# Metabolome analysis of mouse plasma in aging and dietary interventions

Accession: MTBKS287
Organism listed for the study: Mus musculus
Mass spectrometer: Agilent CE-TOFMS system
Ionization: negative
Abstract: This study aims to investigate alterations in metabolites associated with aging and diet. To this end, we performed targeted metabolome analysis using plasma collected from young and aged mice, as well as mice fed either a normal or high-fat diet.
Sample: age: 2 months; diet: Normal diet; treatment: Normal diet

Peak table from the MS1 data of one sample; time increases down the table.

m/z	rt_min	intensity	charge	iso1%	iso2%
59.983	26.00	1.3e4	-	-	-
60.247	26.01	6.1e3	-	-	-
58.758	26.01	4.3e3	-	-	-
60.673	26.01	3.4e3	-	-	-
118.060	26.01	1.9e3	-	-	-
61.655	26.01	1.5e3	-	-	-
60.410	26.02	4.7e3	-	-	-
62.032	26.02	2.4e3	-	-	-
119.937	26.03	7.5e3	-	-	-
58.878	26.03	4.3e3	-	-	-
60.813	26.03	3.1e3	-	-	-
92.313	26.06	2.9e3	-	-	-
121.804	26.06	1.6e3	-	-	-
118.869	26.07	1.7e3	-	-	-
60.768	26.09	3.0e3	-	-	-
77.999	26.09	2.6e3	-	-	-
121.984	26.09	1.5e3	-	-	-
106.022	26.10	1.9e3	-	-	-
118.312	26.13	2.2e3	-	-	-
118.571	26.14	2.0e3	-	-	-
144.996	26.14	1.5e3	-	-	-
119.854	26.16	8.7e3	-	-	-
92.162	26.16	7.3e3	-	-	-
58.829	26.18	4.4e3	-	-	-
59.882	26.20	8.9e3	-	-	-
118.958	26.20	1.9e3	-	-	-
121.881	26.20	1.5e3	-	-	-
121.535	26.21	1.9e3	-	-	-
60.121	26.22	9.3e3	-	-	-
60.741	26.22	3.3e3	-	-	-
118.160	26.22	2.1e3	-	-	-
60.528	26.23	4.1e3	-	-	-
60.831	26.23	2.9e3	-	-	-
62.026	26.23	2.6e3	-	-	-
59.850	26.24	9.4e3	-	-	-
120.173	26.24	8.0e3	-	-	-
121.291	26.24	2.3e3	-	-	-
61.327	26.25	2.2e3	-	-	-
92.336	26.26	2.5e3	-	-	-
91.037	26.26	2.1e3	-	-	-
